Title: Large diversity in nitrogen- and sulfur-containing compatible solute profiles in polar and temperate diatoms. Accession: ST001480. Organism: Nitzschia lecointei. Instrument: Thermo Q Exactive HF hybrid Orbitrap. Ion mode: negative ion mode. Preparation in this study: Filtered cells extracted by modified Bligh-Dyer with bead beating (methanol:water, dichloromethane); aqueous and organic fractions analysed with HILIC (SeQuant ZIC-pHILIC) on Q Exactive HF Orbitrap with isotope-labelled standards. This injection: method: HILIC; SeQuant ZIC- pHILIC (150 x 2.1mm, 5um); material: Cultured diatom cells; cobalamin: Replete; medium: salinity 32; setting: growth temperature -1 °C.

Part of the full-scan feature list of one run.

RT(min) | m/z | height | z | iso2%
21.02 | 67.029 | 3.5e5 | - | -
21.02 | 140.046 | 3.5e5 | - | -
21.02 | 138.030 | 3.4e5 | - | -
21.02 | 172.062 | 3.4e5 | - | -
21.02 | 76.987 | 3.1e5 | - | -
21.02 | 112.039 | 2.6e5 | - | -
21.02 | 98.035 | 2.6e5 | - | -
21.02 | 188.057 | 2.6e5 | - | -
21.02 | 191.057 | 2.6e5 | - | -
21.02 | 110.024 | 2.5e5 | - | -
21.02 | 84.019 | 2.4e5 | - | -
21.02 | 104.024 | 2.3e5 | - | -
21.02 | 205.073 | 2.0e5 | - | -
21.02 | 127.050 | 1.9e5 | - | -
21.02 | 164.082 | 1.9e5 | - | -
21.02 | 135.030 | 1.9e5 | - | -
21.02 | 158.046 | 1.7e5 | - | -
21.02 | 183.067 | 1.7e5 | - | -
21.02 | 126.030 | 1.6e5 | - | -
21.02 | 161.083 | 1.3e5 | - | -
21.04 | 132.983 | 6.3e5 | - | -
21.05 | 60.869 | 5.4e5 | - | -
21.07 | 222.915 | 1.0e5 | - | -
21.09 | 172.976 | 3.3e5 | - | -
21.09 | 174.974 | 1.4e5 | - | -
21.09 | 191.975 | 1.1e5 | - | -
21.10 | 60.979 | 3.0e5 | - | -
21.10 | 76.003 | 3.0e5 | - | -
21.10 | 206.952 | 2.9e5 | - | -
21.10 | 171.012 | 1.7e5 | - | -
21.10 | 107.037 | 1.5e5 | - | -
21.10 | 176.932 | 1.4e5 | - | -
21.12 | 101.035 | 1.0e5 | - | -
21.13 | 108.019 | 4.7e5 | - | -
21.13 | 216.089 | 3.0e5 | - | -
21.13 | 178.062 | 2.4e5 | - | -
21.15 | 61.115 | 6.0e5 | - | -
21.15 | 184.062 | 1.3e5 | - | -
21.15 | 73.028 | 1.3e5 | - | -
21.15 | 141.001 | 1.1e5 | - | -
21.16 | 75.993 | 3.1e5 | - | -
21.16 | 115.075 | 1.1e5 | - | -
21.18 | 119.060 | 1.6e5 | - | -
21.18 | 112.984 | 8.1e4 | - | -
21.19 | 190.974 | 2.9e5 | - | -
21.19 | 146.024 | 1.1e5 | - | -
21.21 | 61.017 | 3.0e5 | - | -
21.23 | 134.071 | 2.1e5 | - | -
21.23 | 160.062 | 1.4e5 | - | -
21.24 | 123.055 | 6.0e5 | - | -
21.24 | 80.964 | 6.0e5 | - | -
21.24 | 125.035 | 5.5e5 | - | -
21.24 | 138.066 | 4.6e5 | - | -
21.24 | 147.067 | 4.6e5 | - | -
21.24 | 100.985 | 2.4e5 | - | -
21.24 | 67.029 | 2.3e5 | - | -
21.24 | 108.056 | 2.1e5 | - | -
21.24 | 133.059 | 1.8e5 | - | -
21.24 | 185.083 | 1.7e5 | - | -
21.24 | 137.046 | 1.6e5 | - | -
21.24 | 141.030 | 1.2e5 | - | -
21.24 | 256.947 | 9.2e4 | - | -
21.26 | 61.004 | 2.1e5 | - | -
21.26 | 117.018 | 1.5e5 | - | -
21.26 | 283.265 | 1.3e5 | - | -
21.26 | 115.003 | 8.3e4 | - | -
21.27 | 101.060 | 1.3e5 | - | -
21.29 | 227.490 | 2.1e5 | - | -
21.29 | 191.975 | 1.2e5 | - | -
21.29 | 138.019 | 9.6e4 | - | -
21.32 | 246.930 | 1.2e5 | - | -
21.32 | 141.001 | 1.1e5 | - | -
21.33 | 238.949 | 2.6e5 | - | -
21.35 | 61.027 | 2.9e5 | - | -
21.35 | 91.021 | 1.3e5 | - | -
21.37 | 329.206 | 4.7e5 | - | -
21.37 | 166.054 | 1.2e5 | - | -
21.40 | 116.927 | 3.4e5 | - | -
21.40 | 192.972 | 1.0e5 | - | -
21.41 | 175.062 | 7.1e5 | - | -
21.41 | 157.051 | 7.0e5 | - | -
21.41 | 133.051 | 6.3e5 | - | -
21.41 | 162.067 | 5.6e5 | - | -
21.41 | 186.078 | 4.7e5 | - | -
21.41 | 189.078 | 4.5e5 | - | -
21.41 | 116.024 | 4.4e5 | - | -
21.41 | 187.062 | 4.4e5 | - | -
21.41 | 177.078 | 3.9e5 | - | -
21.41 | 202.073 | 3.5e5 | - | -
21.41 | 216.089 | 2.8e5 | - | -
21.41 | 210.078 | 2.3e5 | - | -
21.41 | 184.062 | 2.0e5 | - | -
21.41 | 134.071 | 1.9e5 | - | -
21.41 | 214.081 | 1.9e5 | - | -
21.41 | 228.089 | 1.8e5 | - | -
21.41 | 73.028 | 1.8e5 | - | -
21.41 | 104.024 | 1.7e5 | - | -
21.41 | 185.047 | 1.6e5 | - | -
21.41 | 156.056 | 1.5e5 | - | -
21.41 | 115.014 | 1.4e5 | - | -
21.41 | 84.008 | 1.2e5 | - | -
21.41 | 196.063 | 1.2e5 | - | -
21.41 | 230.967 | 1.2e5 | - | -
21.41 | 162.078 | 9.3e4 | - | -
21.43 | 150.066 | 6.5e5 | - | -
21.43 | 190.073 | 2.4e5 | - | -
21.43 | 119.061 | 1.8e5 | - | -
21.43 | 161.083 | 1.5e5 | - | -
21.43 | 136.939 | 1.4e5 | - | -
21.43 | 217.073 | 9.8e4 | - | -
21.44 | 60.869 | 6.7e5 | - | -
21.44 | 61.017 | 3.9e5 | - | -
21.44 | 61.003 | 2.6e5 | - | -
21.44 | 61.004 | 2.4e5 | - | -
21.44 | 206.163 | 1.0e5 | - | -
21.46 | 227.486 | 1.9e5 | - | -
21.46 | 265.910 | 1.4e5 | - | -
21.48 | 171.067 | 6.5e5 | - | -
21.48 | 201.078 | 2.8e5 | - | -
21.48 | 144.056 | 2.7e5 | - | -
21.48 | 172.062 | 2.7e5 | - | -
21.48 | 183.067 | 1.3e5 | - | -
21.48 | 230.105 | 1.1e5 | - | -
21.49 | 76.990 | 3.6e5 | - | -
21.49 | 61.027 | 2.3e5 | - | -
